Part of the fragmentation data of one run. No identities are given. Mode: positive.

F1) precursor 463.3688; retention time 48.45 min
BEGIN PEAKS
99.0918 [0.464]
100.0913 [0.275]
141.1001 [0.810]
142.0983 [0.702]
155.0741 [0.409]
156.1927 [0.387]
165.1104 [0.244]
211.0992 [0.286]
289.2084 [0.444]
290.2508 [1.000]
291.2478 [0.846]
304.2586 [0.765]
305.2572 [0.854]
307.2866 [0.210]
308.2643 [0.356]
309.2554 [0.556]
322.3030 [0.347]
323.3009 [0.312]
333.2375 [0.249]
351.2376 [0.862]
445.4720 [0.855]
446.3727 [0.399]
END PEAKS

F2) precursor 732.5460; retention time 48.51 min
BEGIN PEAKS
184.0094 [1.000]
185.0077 [0.221]
185.9888 [0.112]
714.9127 [0.011]
END PEAKS

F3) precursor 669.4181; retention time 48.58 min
BEGIN PEAKS
219.1807 [0.060]
225.1628 [0.059]
233.0553 [0.046]
243.0127 [0.049]
270.1960 [0.047]
295.2621 [0.115]
409.4370 [0.059]
475.5742 [0.049]
480.4361 [0.088]
494.5886 [0.086]
495.4538 [0.087]
522.4982 [0.060]
528.5189 [0.052]
545.3476 [0.234]
571.7480 [0.076]
607.8462 [0.049]
609.3683 [0.210]
611.5391 [0.543]
634.7112 [0.055]
640.4378 [0.116]
651.5989 [1.000]
652.5359 [0.250]
END PEAKS

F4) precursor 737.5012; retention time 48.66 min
BEGIN PEAKS
93.8762 [0.043]
99.8789 [0.049]
184.0735 [1.000]
185.0771 [0.156]
271.9969 [0.047]
280.3201 [0.047]
420.9833 [0.040]
614.8965 [0.047]
615.7357 [0.046]
END PEAKS

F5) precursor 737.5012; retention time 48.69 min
BEGIN PEAKS
183.9633 [1.000]
185.1012 [0.196]
222.0773 [0.113]
327.0900 [0.156]
345.3050 [0.106]
360.2006 [0.291]
467.2896 [0.171]
548.4746 [0.166]
550.6426 [0.181]
552.7562 [0.233]
596.5765 [0.955]
617.8540 [0.111]
625.3350 [0.157]
639.6021 [0.402]
667.5895 [0.163]
676.8606 [0.154]
678.2338 [0.505]
679.6182 [0.321]
689.2059 [0.124]
705.5589 [0.120]
719.7398 [0.674]
720.7041 [0.203]
END PEAKS

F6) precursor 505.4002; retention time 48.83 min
BEGIN PEAKS
161.0291 [0.045]
253.1017 [0.049]
265.1365 [0.045]
266.2555 [0.072]
281.1411 [0.136]
282.3280 [0.092]
283.2249 [0.042]
347.4176 [0.064]
392.2408 [0.050]
393.3550 [0.056]
417.4407 [0.120]
425.4949 [0.039]
427.4412 [0.046]
429.3042 [0.043]
445.3274 [0.120]
447.4552 [0.173]
449.4994 [0.133]
463.4462 [0.091]
477.5855 [0.103]
487.5126 [1.000]
488.4469 [0.231]
497.2579 [0.392]
END PEAKS

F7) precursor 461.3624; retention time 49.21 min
BEGIN PEAKS
83.1074 [0.046]
85.0225 [0.338]
99.0014 [0.344]
113.0143 [0.089]
141.0543 [0.699]
148.9686 [0.097]
155.0395 [0.670]
166.9436 [0.019]
287.8280 [0.027]
289.0880 [0.995]
303.0936 [1.000]
307.1652 [0.317]
321.1969 [0.305]
443.4531 [0.027]
END PEAKS

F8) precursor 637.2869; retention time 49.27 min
BEGIN PEAKS
99.0261 [0.168]
133.1014 [0.013]
147.1169 [0.156]
161.1326 [0.017]
178.9930 [0.011]
181.0085 [0.018]
189.1641 [0.029]
197.0034 [0.045]
223.0524 [0.016]
255.0242 [0.025]
257.0394 [0.018]
260.9747 [0.077]
311.0865 [0.023]
313.1021 [0.020]
337.0005 [0.021]
337.0338 [0.013]
369.1646 [0.046]
393.0656 [0.072]
449.1313 [0.641]
525.1802 [0.032]
581.2420 [0.038]
637.2875 [1.000]
END PEAKS

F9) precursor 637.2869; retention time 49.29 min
BEGIN PEAKS
223.0882 [0.026]
257.0365 [0.047]
279.1266 [0.025]
311.1975 [0.041]
313.1743 [0.047]
335.2639 [0.021]
369.1870 [0.153]
371.1734 [0.034]
393.1837 [0.057]
449.2257 [0.688]
450.2205 [0.036]
469.3306 [0.026]
525.4017 [0.091]
579.7584 [0.047]
581.3300 [1.000]
619.6863 [0.069]
629.0992 [0.024]
END PEAKS

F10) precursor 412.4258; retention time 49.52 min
BEGIN PEAKS
119.0921 [0.046]
129.0409 [0.036]
139.0371 [0.043]
171.0497 [0.038]
174.1554 [0.073]
228.2762 [0.040]
255.1611 [0.041]
301.3014 [1.000]
321.3163 [0.040]
330.4065 [0.044]
352.1910 [0.272]
353.2591 [0.048]
354.3751 [0.147]
366.3217 [0.162]
368.2980 [0.059]
370.6624 [0.070]
376.3852 [0.102]
377.4384 [0.098]
380.2930 [0.057]
395.4308 [0.574]
396.7102 [0.078]
403.0600 [0.064]
END PEAKS

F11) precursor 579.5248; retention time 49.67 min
BEGIN PEAKS
123.0021 [0.091]
135.0103 [0.122]
136.9912 [0.097]
149.0390 [0.087]
151.0760 [0.089]
165.1333 [0.102]
221.1793 [0.088]
237.1593 [0.115]
238.2060 [0.078]
239.1724 [0.491]
240.1667 [0.397]
247.2097 [0.204]
248.1798 [0.180]
265.2112 [0.942]
266.2112 [1.000]
267.2310 [0.133]
304.3280 [0.079]
321.2911 [0.340]
322.2691 [0.467]
323.2862 [0.127]
504.5367 [0.305]
505.5300 [0.091]
END PEAKS

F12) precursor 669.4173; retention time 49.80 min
BEGIN PEAKS
250.2557 [0.258]
265.2881 [0.032]
281.0667 [0.034]
295.3356 [0.044]
311.3410 [0.038]
356.3212 [0.038]
413.3065 [0.051]
469.4520 [0.042]
491.5781 [0.049]
507.7287 [0.179]
529.6177 [0.034]
541.6896 [0.032]
609.8506 [0.074]
610.6047 [0.055]
611.5256 [1.000]
612.4759 [0.039]
624.5765 [0.045]
634.6323 [0.029]
641.6236 [0.030]
650.8229 [0.071]
651.7181 [0.331]
652.5870 [0.059]
END PEAKS

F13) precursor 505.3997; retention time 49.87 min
BEGIN PEAKS
165.1994 [0.033]
197.2438 [0.024]
215.2627 [0.025]
247.2960 [0.023]
263.2155 [0.023]
267.1335 [0.023]
280.9659 [0.028]
289.2271 [0.024]
299.3101 [0.055]
335.3931 [0.033]
337.3273 [0.031]
393.3911 [0.028]
413.4457 [0.024]
445.3788 [0.050]
449.4422 [0.064]
451.4793 [0.041]
459.4795 [0.078]
463.5359 [0.029]
469.4716 [0.114]
487.4852 [1.000]
488.4484 [0.208]
497.0484 [0.114]
END PEAKS

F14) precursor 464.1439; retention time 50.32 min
BEGIN PEAKS
112.1348 [0.043]
135.8665 [0.041]
147.0666 [0.062]
149.0449 [0.273]
151.0419 [0.124]
169.8711 [0.039]
225.0439 [0.085]
341.0184 [0.174]
342.0161 [0.130]
343.0154 [1.000]
359.0287 [0.122]
360.0332 [0.097]
361.0259 [0.622]
382.9632 [0.044]
431.0891 [0.170]
453.9871 [0.046]
END PEAKS

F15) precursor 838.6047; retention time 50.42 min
BEGIN PEAKS
627.6044 [0.203]
639.6996 [0.021]
651.6487 [0.109]
652.7173 [0.141]
653.6187 [1.000]
697.5463 [0.052]
779.7950 [0.013]
780.6866 [0.083]
820.7311 [0.062]
END PEAKS

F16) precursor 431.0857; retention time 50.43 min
BEGIN PEAKS
318.9406 [0.023]
320.9921 [0.050]
341.0681 [0.177]
342.0635 [0.163]
343.0807 [1.000]
343.9990 [0.032]
359.1629 [0.033]
360.1259 [0.035]
361.0601 [0.185]
END PEAKS

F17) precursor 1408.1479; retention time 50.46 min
BEGIN PEAKS
367.1367 [0.018]
685.7079 [0.032]
686.6833 [0.031]
703.7075 [0.942]
704.6805 [1.000]
705.6678 [0.150]
717.6681 [0.039]
718.6978 [0.044]
886.1782 [0.054]
886.7938 [0.523]
887.7310 [0.741]
888.7203 [0.142]
END PEAKS

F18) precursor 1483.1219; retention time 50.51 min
BEGIN PEAKS
685.6906 [0.019]
703.6702 [0.490]
717.8405 [0.019]
778.7509 [0.011]
780.6265 [0.844]
781.4805 [0.011]
794.7437 [0.089]
883.9872 [0.012]
886.7423 [0.011]
904.7074 [0.019]
963.7042 [1.000]
964.5579 [0.014]
1424.2683 [0.020]
END PEAKS

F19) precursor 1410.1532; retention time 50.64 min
BEGIN PEAKS
367.1163 [0.014]
685.7347 [0.015]
686.6436 [0.031]
687.6482 [0.028]
688.6056 [0.014]
703.6490 [0.393]
704.6772 [1.000]
705.6631 [0.954]
706.6295 [0.536]
707.6370 [0.056]
717.7621 [0.018]
718.7560 [0.035]
719.6583 [0.049]
720.7438 [0.026]
886.6954 [0.195]
887.7386 [0.584]
888.6949 [0.842]
889.6893 [0.597]
890.7500 [0.094]
1350.0431 [0.011]
END PEAKS

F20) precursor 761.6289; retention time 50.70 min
BEGIN PEAKS
95.0854 [0.047]
97.1011 [0.028]
109.1013 [0.037]
111.1173 [0.018]
121.1011 [0.019]
123.1169 [0.028]
125.0003 [0.019]
129.1273 [0.011]
135.1169 [0.032]
157.0842 [0.012]
184.0736 [1.000]
185.0770 [0.153]
186.0774 [0.043]
239.2363 [0.016]
264.1063 [0.010]
265.2524 [0.017]
313.2772 [0.020]
324.2542 [0.023]
339.2867 [0.020]
341.3079 [0.017]
352.2838 [0.021]
577.5191 [0.689]
END PEAKS

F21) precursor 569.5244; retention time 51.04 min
BEGIN PEAKS
200.1520 [0.160]
251.0117 [0.082]
303.3427 [0.102]
362.0870 [0.244]
396.3696 [0.079]
429.1755 [0.141]
430.2505 [0.196]
451.4336 [0.160]
453.1586 [0.199]
479.7165 [0.172]
491.6718 [0.089]
509.4132 [0.229]
511.5080 [0.362]
513.3130 [0.142]
523.5815 [0.126]
525.2857 [0.140]
532.5981 [0.078]
533.4617 [0.204]
547.7348 [0.236]
550.6647 [0.265]
551.5872 [0.975]
552.6007 [1.000]
END PEAKS

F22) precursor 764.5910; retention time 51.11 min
BEGIN PEAKS
91.0540 [0.012]
93.0702 [0.012]
95.0854 [0.034]
105.0697 [0.019]
109.1014 [0.015]
119.0857 [0.021]
121.1017 [0.012]
123.1172 [0.014]
125.0000 [0.023]
133.1021 [0.015]
135.1172 [0.011]
147.1170 [0.013]
175.1479 [0.013]
184.0737 [1.000]
185.0774 [0.022]
203.1812 [0.021]
263.2389 [0.015]
330.2798 [0.012]
337.2744 [0.119]
579.5271 [0.026]
623.5048 [0.136]
666.4611 [0.082]
END PEAKS

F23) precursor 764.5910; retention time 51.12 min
BEGIN PEAKS
184.0439 [0.110]
337.4032 [0.013]
577.6376 [0.048]
578.6458 [0.055]
579.6823 [0.244]
623.6628 [1.000]
624.4938 [0.011]
666.6186 [0.088]
705.5693 [0.022]
706.6934 [0.837]
END PEAKS

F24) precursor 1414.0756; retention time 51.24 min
BEGIN PEAKS
706.6938 [0.897]
707.6007 [1.000]
708.5756 [0.169]
720.6489 [0.125]
721.6484 [0.136]
722.6429 [0.027]
791.7032 [0.011]
792.7366 [0.014]
889.6818 [0.044]
890.7061 [0.065]
891.6981 [0.014]
1354.0509 [0.042]
1355.0798 [0.016]
END PEAKS

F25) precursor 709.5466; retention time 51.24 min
BEGIN PEAKS
98.9838 [0.012]
104.1066 [0.011]
124.9998 [0.068]
127.0039 [0.011]
184.0735 [1.000]
185.0770 [0.328]
186.0777 [0.210]
187.0811 [0.021]
END PEAKS

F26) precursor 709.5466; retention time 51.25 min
BEGIN PEAKS
184.0214 [1.000]
185.0105 [0.369]
186.0265 [0.221]
187.0445 [0.018]
END PEAKS

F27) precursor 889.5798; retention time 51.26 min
BEGIN PEAKS
128.0221 [0.036]
135.1105 [0.033]
184.0735 [1.000]
196.1141 [0.035]
204.1607 [0.034]
226.1749 [0.036]
289.2536 [0.140]
308.3371 [0.044]
317.0625 [0.071]
341.3070 [0.102]
345.2787 [0.143]
349.1706 [0.049]
363.2930 [0.035]
373.9421 [0.035]
408.7620 [0.033]
415.7159 [0.041]
491.7961 [0.033]
542.5949 [0.036]
629.5545 [0.135]
761.1722 [0.035]
775.9800 [0.035]
819.9515 [0.039]
END PEAKS

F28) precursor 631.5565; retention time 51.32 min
BEGIN PEAKS
145.0836 [0.139]
161.0460 [0.133]
163.0655 [0.213]
164.0582 [0.125]
175.0344 [0.122]
187.0679 [0.093]
189.0956 [0.112]
201.0796 [0.090]
267.2284 [0.194]
268.2861 [0.143]
271.1888 [0.147]
272.2248 [0.172]
289.2334 [0.209]
290.2291 [0.254]
328.3094 [0.122]
341.3990 [0.129]
342.3218 [0.114]
345.2915 [0.922]
346.2932 [1.000]
347.3002 [0.271]
556.5884 [0.212]
613.7339 [0.103]
END PEAKS

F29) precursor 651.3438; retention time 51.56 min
BEGIN PEAKS
137.0516 [0.011]
165.1581 [0.010]
181.0607 [0.019]
199.2322 [0.011]
277.2409 [0.121]
295.2546 [0.911]
321.9931 [0.452]
341.3358 [0.066]
367.2828 [0.011]
371.0916 [0.015]
593.5809 [0.012]
595.4272 [0.016]
632.0505 [0.025]
632.9377 [0.044]
634.2777 [1.000]
END PEAKS

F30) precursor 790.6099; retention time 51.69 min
BEGIN PEAKS
184.0223 [0.522]
185.0012 [0.032]
591.7339 [0.018]
603.6586 [0.093]
604.6950 [0.129]
605.6710 [1.000]
606.6450 [0.012]
607.6845 [0.014]
649.0015 [0.036]
649.6773 [0.819]
650.5632 [0.014]
692.5748 [0.120]
730.6843 [0.035]
731.7448 [0.091]
732.6938 [0.623]
747.7626 [0.017]
771.7790 [0.021]
772.8064 [0.138]
END PEAKS

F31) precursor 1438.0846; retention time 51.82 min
BEGIN PEAKS
706.5818 [0.863]
720.6105 [0.134]
732.6409 [1.000]
733.6873 [0.013]
746.6267 [0.137]
791.7765 [0.012]
817.8403 [0.013]
889.7990 [0.058]
915.6265 [0.055]
917.7986 [0.010]
1379.0775 [0.048]
END PEAKS

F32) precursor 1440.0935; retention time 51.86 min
BEGIN PEAKS
706.6470 [0.838]
707.6238 [0.839]
708.6095 [0.130]
720.6613 [0.114]
721.6476 [0.114]
722.6348 [0.015]
732.6530 [0.883]
733.6337 [1.000]
734.6271 [0.173]
746.6606 [0.112]
747.6565 [0.140]
748.6606 [0.028]
791.7026 [0.015]
818.6768 [0.011]
889.6599 [0.033]
890.6758 [0.062]
891.7911 [0.011]
915.6606 [0.041]
916.6964 [0.064]
917.6964 [0.015]
1380.0613 [0.070]
1381.1724 [0.037]
END PEAKS

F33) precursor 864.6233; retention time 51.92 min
BEGIN PEAKS
522.6553 [0.099]
540.5934 [1.000]
541.5504 [0.020]
653.6870 [0.043]
679.7051 [0.100]
701.3608 [0.012]
702.6797 [0.116]
763.6342 [0.013]
805.7198 [0.010]
806.6962 [0.162]
846.7337 [0.023]
847.7656 [0.010]
END PEAKS

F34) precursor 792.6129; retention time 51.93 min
BEGIN PEAKS
95.0852 [0.012]
100.0135 [0.011]
104.1064 [0.014]
124.9999 [0.030]
134.1568 [0.013]
146.9820 [0.178]
159.8281 [0.013]
184.0734 [1.000]
185.0773 [0.073]
186.0786 [0.024]
215.9474 [0.013]
262.9292 [0.012]
311.9136 [0.013]
350.0860 [0.012]
388.0279 [0.011]
421.3739 [0.011]
465.9191 [0.012]
587.5024 [0.064]
609.4858 [0.128]
688.8747 [0.013]
694.4788 [0.022]
END PEAKS

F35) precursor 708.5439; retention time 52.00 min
BEGIN PEAKS
125.0007 [0.014]
184.0736 [1.000]
185.0771 [0.241]
186.0777 [0.102]
708.5418 [0.016]
END PEAKS

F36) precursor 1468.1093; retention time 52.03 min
BEGIN PEAKS
127.8520 [0.033]
174.0382 [0.025]
175.0124 [0.034]
184.0736 [1.000]
185.0769 [0.195]
186.0777 [0.116]
211.9245 [0.027]
228.8257 [0.032]
233.7449 [0.029]
236.2378 [0.030]
272.0578 [0.039]
272.8468 [0.033]
318.0249 [0.030]
399.0425 [0.029]
463.1570 [0.038]
705.8769 [0.028]
943.0153 [0.031]
1292.8344 [0.029]
1411.4911 [0.036]
1450.8757 [0.035]
END PEAKS

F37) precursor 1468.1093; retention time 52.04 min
BEGIN PEAKS
732.6262 [0.364]
733.6958 [0.793]
734.6699 [1.000]
735.6605 [0.646]
736.6274 [0.239]
746.7077 [0.048]
747.6789 [0.076]
748.7131 [0.135]
749.6993 [0.110]
750.7776 [0.024]
819.7598 [0.029]
859.7939 [0.014]
917.1237 [0.030]
917.7588 [0.071]
918.7772 [0.056]
919.7039 [0.017]
1408.2068 [0.035]
1409.2021 [0.082]
END PEAKS

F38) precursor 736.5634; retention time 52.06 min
BEGIN PEAKS
104.1078 [0.011]
125.0002 [0.026]
184.0736 [1.000]
185.0771 [0.349]
186.0779 [0.369]
187.0814 [0.089]
188.0825 [0.018]
END PEAKS

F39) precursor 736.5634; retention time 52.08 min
BEGIN PEAKS
184.0314 [1.000]
185.0244 [0.375]
186.0476 [0.381]
187.0350 [0.086]
187.9349 [0.021]
498.4512 [0.015]
551.6355 [0.010]
677.6683 [0.044]
718.9084 [0.021]
END PEAKS

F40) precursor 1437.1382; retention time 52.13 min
BEGIN PEAKS
687.7191 [0.011]
703.7074 [0.016]
704.8222 [0.039]
705.7169 [0.567]
706.3235 [0.014]
719.7108 [0.030]
732.6765 [1.000]
733.6581 [0.031]
746.6839 [0.090]
835.7628 [0.018]
856.6223 [0.013]
888.8510 [0.020]
915.7109 [0.933]
916.7496 [0.032]
1378.1747 [0.011]
END PEAKS

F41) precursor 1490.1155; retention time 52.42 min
BEGIN PEAKS
732.6823 [0.936]
746.7196 [0.135]
756.7574 [0.017]
758.6926 [1.000]
759.6361 [0.011]
772.6973 [0.138]
843.8063 [0.014]
915.7161 [0.055]
941.8005 [0.055]
1431.2244 [0.055]
END PEAKS

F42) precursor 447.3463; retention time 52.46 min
BEGIN PEAKS
85.0243 [0.213]
99.0267 [0.173]
141.0369 [0.762]
148.9511 [0.075]
167.0123 [0.010]
289.0871 [1.000]
307.1706 [0.357]
429.3132 [0.027]
430.9142 [0.034]
END PEAKS

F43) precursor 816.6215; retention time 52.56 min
BEGIN PEAKS
183.9890 [0.326]
605.5984 [0.014]
629.6661 [0.206]
630.6840 [0.196]
631.6018 [1.000]
632.3737 [0.013]
633.5374 [0.017]
641.0951 [0.010]
675.7478 [0.033]
718.5355 [0.132]
756.7653 [0.045]
757.5872 [0.177]
758.6088 [0.357]
781.7078 [0.015]
799.0778 [0.051]
799.7329 [0.058]
800.6832 [0.012]
END PEAKS

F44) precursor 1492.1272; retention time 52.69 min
BEGIN PEAKS
731.7015 [0.015]
732.6744 [0.725]
733.6782 [0.814]
734.6602 [0.180]
746.7083 [0.089]
747.7321 [0.130]
748.7228 [0.022]
758.7024 [0.760]
759.7157 [1.000]
760.7650 [0.282]
772.7217 [0.114]
773.7500 [0.122]
774.7394 [0.033]
818.8534 [0.012]
857.2301 [0.017]
915.7793 [0.040]
916.7662 [0.048]
917.8109 [0.021]
941.7974 [0.054]
942.8271 [0.057]
1432.2424 [0.072]
1433.1840 [0.053]
END PEAKS

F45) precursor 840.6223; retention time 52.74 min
BEGIN PEAKS
184.1353 [0.017]
629.6471 [0.033]
641.7603 [0.027]
653.7692 [0.101]
654.8145 [0.166]
655.6375 [0.946]
656.2662 [0.035]
657.6276 [0.040]
699.6967 [0.011]
714.5471 [0.014]
742.7739 [0.025]
762.7756 [0.014]
780.7208 [0.022]
781.6436 [0.052]
782.6653 [1.000]
796.7617 [0.012]
822.7974 [0.078]
823.7213 [0.020]
END PEAKS

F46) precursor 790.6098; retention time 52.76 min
BEGIN PEAKS
184.0070 [0.708]
227.2678 [0.018]
309.3141 [0.037]
506.4331 [0.014]
524.4054 [0.078]
526.3828 [0.011]
591.7217 [0.124]
603.5955 [0.039]
604.6753 [0.046]
605.6458 [0.485]
649.6472 [0.081]
692.5828 [0.103]
730.7529 [0.049]
731.7763 [0.039]
732.6912 [1.000]
772.8351 [0.028]
END PEAKS

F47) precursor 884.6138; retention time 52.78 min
BEGIN PEAKS
377.3816 [0.160]
476.4653 [0.571]
503.2288 [0.147]
504.4545 [0.208]
588.3704 [0.140]
602.5139 [0.437]
605.8905 [0.206]
627.6183 [0.141]
628.3964 [0.200]
630.4210 [0.194]
685.8067 [0.142]
690.7037 [0.200]
765.1871 [0.190]
782.6902 [0.135]
807.6538 [0.139]
824.6861 [1.000]
826.8406 [0.348]
849.8500 [0.155]
865.8627 [0.139]
866.8519 [0.712]
867.6993 [0.153]
868.3722 [0.152]
END PEAKS

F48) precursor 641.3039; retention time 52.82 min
BEGIN PEAKS
153.1465 [0.011]
249.1798 [0.056]
267.2337 [0.653]
339.9965 [0.273]
622.1018 [0.014]
622.9395 [0.040]
624.2507 [1.000]
END PEAKS

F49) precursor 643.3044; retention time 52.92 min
BEGIN PEAKS
137.1774 [0.018]
179.1802 [0.018]
189.1320 [0.011]
219.1952 [0.013]
249.2325 [0.028]
250.1833 [0.019]
251.0197 [0.014]
267.3337 [0.371]
269.2920 [0.126]
270.0568 [0.011]
281.3234 [0.012]
340.0694 [0.102]
341.1464 [0.020]
342.1001 [0.199]
359.3377 [0.014]
623.7681 [0.049]
625.1763 [0.159]
626.3512 [1.000]
END PEAKS

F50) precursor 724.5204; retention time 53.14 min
BEGIN PEAKS
184.1022 [0.012]
267.2498 [0.027]
268.2811 [0.012]
359.2989 [0.194]
360.2815 [0.310]
361.2905 [0.181]
364.2757 [0.818]
365.2827 [1.000]
366.2629 [0.413]
583.6287 [0.024]
599.5345 [0.033]
600.5566 [0.011]
705.5901 [0.130]
706.5941 [0.241]
END PEAKS

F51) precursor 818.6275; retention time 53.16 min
BEGIN PEAKS
184.0813 [0.634]
460.3816 [0.044]
529.4233 [0.043]
605.7371 [0.157]
606.6888 [0.167]
607.6044 [0.504]
611.5370 [0.044]
619.7133 [0.182]
631.7833 [0.085]
633.7365 [1.000]
635.6920 [0.263]
636.4892 [0.059]
649.7114 [0.195]
720.6456 [0.057]
759.5753 [0.789]
760.7431 [0.762]
780.8802 [0.105]
793.6888 [0.047]
800.6479 [0.237]
801.5499 [0.060]
809.4116 [0.055]
818.6345 [0.054]
END PEAKS

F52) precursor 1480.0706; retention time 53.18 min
BEGIN PEAKS
720.6831 [0.504]
721.7113 [1.000]
722.7606 [0.656]
723.7339 [0.197]
734.7782 [0.145]
735.7064 [0.123]
736.9067 [0.043]
737.7838 [0.037]
748.8179 [0.070]
758.7365 [0.533]
759.7073 [0.876]
760.7677 [0.708]
761.6835 [0.317]
772.7106 [0.082]
773.7867 [0.115]
774.8386 [0.203]
904.6824 [0.069]
905.9130 [0.095]
906.7736 [0.103]
942.8022 [0.052]
1421.3738 [0.066]
1422.3445 [0.120]
END PEAKS

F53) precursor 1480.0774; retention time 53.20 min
BEGIN PEAKS
720.6370 [0.700]
721.6323 [0.828]
722.6227 [0.309]
734.7115 [0.096]
735.7179 [0.163]
736.7371 [0.047]
746.7221 [0.029]
747.6771 [0.025]
758.6562 [0.666]
759.6591 [1.000]
760.7180 [0.460]
772.7452 [0.096]
773.7474 [0.144]
774.6165 [0.040]
844.7413 [0.025]
903.9363 [0.050]
904.7285 [0.027]
905.6566 [0.027]
941.7256 [0.026]
942.7366 [0.056]
1420.1088 [0.050]
1421.1604 [0.119]
END PEAKS

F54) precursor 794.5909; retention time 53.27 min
BEGIN PEAKS
183.9879 [1.000]
185.0088 [0.170]
186.1063 [0.049]
387.3393 [0.011]
510.5662 [0.012]
605.7334 [0.018]
606.7166 [0.017]
607.6879 [0.048]
608.7797 [0.023]
609.6733 [0.076]
611.7228 [0.033]
649.6537 [0.010]
651.5981 [0.180]
652.6973 [0.084]
653.6263 [0.441]
671.6959 [0.012]
734.4454 [0.018]
735.8113 [0.025]
751.6721 [0.015]
775.8853 [0.018]
776.7250 [0.035]
END PEAKS

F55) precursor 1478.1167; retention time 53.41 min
BEGIN PEAKS
720.6364 [0.828]
732.7921 [0.019]
734.6071 [0.128]
746.7057 [0.021]
758.6331 [1.000]
772.6809 [0.143]
843.8485 [0.016]
903.7839 [0.062]
941.7067 [0.055]
1419.1472 [0.061]
END PEAKS

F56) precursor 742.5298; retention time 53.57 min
BEGIN PEAKS
91.0541 [0.018]
95.0854 [0.035]
105.0698 [0.014]
109.1013 [0.022]
119.0857 [0.021]
124.9999 [0.025]
133.1014 [0.017]
146.9820 [0.190]
184.0736 [1.000]
185.0775 [0.015]
203.1801 [0.020]
204.1829 [0.019]
239.2372 [0.017]
313.2743 [0.079]
314.2776 [0.110]
315.2805 [0.054]
537.4885 [0.103]
559.4700 [0.099]
599.5038 [0.013]
600.5071 [0.025]
601.5114 [0.186]
683.4628 [0.032]
END PEAKS

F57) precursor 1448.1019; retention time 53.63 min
BEGIN PEAKS
690.5970 [0.759]
704.6122 [0.110]
758.6021 [1.000]
772.6339 [0.123]
873.7083 [0.034]
882.6831 [0.012]
941.7352 [0.081]
1389.0248 [0.052]
END PEAKS

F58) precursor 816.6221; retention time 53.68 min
BEGIN PEAKS
184.0738 [0.057]
605.6585 [0.291]
617.7455 [0.031]
629.6787 [0.034]
630.8113 [0.061]
631.6754 [1.000]
632.4129 [0.011]
675.6079 [0.184]
718.5812 [0.118]
756.6617 [0.012]
757.6200 [0.126]
758.7419 [0.134]
798.3039 [0.012]
799.0610 [0.017]
799.8854 [0.016]
END PEAKS

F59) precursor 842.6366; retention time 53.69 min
BEGIN PEAKS
183.9930 [0.461]
283.2299 [0.010]
492.5395 [0.012]
559.7458 [0.011]
631.7173 [0.025]
643.7601 [0.027]
655.6936 [0.111]
656.8339 [0.172]
657.6744 [1.000]
658.5040 [0.012]
659.6509 [0.019]
741.6338 [0.011]
744.7377 [0.024]
782.6073 [0.024]
783.6498 [0.097]
784.7678 [0.321]
799.2532 [0.011]
824.7523 [0.062]
825.6782 [0.016]
END PEAKS

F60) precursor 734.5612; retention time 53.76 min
BEGIN PEAKS
184.0081 [1.000]
185.0087 [0.237]
185.9982 [0.104]
340.0627 [0.040]
350.3258 [0.016]
377.4576 [0.024]
538.1693 [0.013]
566.3064 [0.013]
580.4155 [0.011]
594.3042 [0.013]
622.4818 [0.011]
650.2464 [0.014]
691.6278 [0.012]
END PEAKS

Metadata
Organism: Homo sapiens
Instrument: LTQ Orbitrap Velos
This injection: method: lipidomics, positive mode; treatment: MERS-CoV delta4b mutant infection; time: 7 hours; material: Calu-3 2B4 cells
Dataset: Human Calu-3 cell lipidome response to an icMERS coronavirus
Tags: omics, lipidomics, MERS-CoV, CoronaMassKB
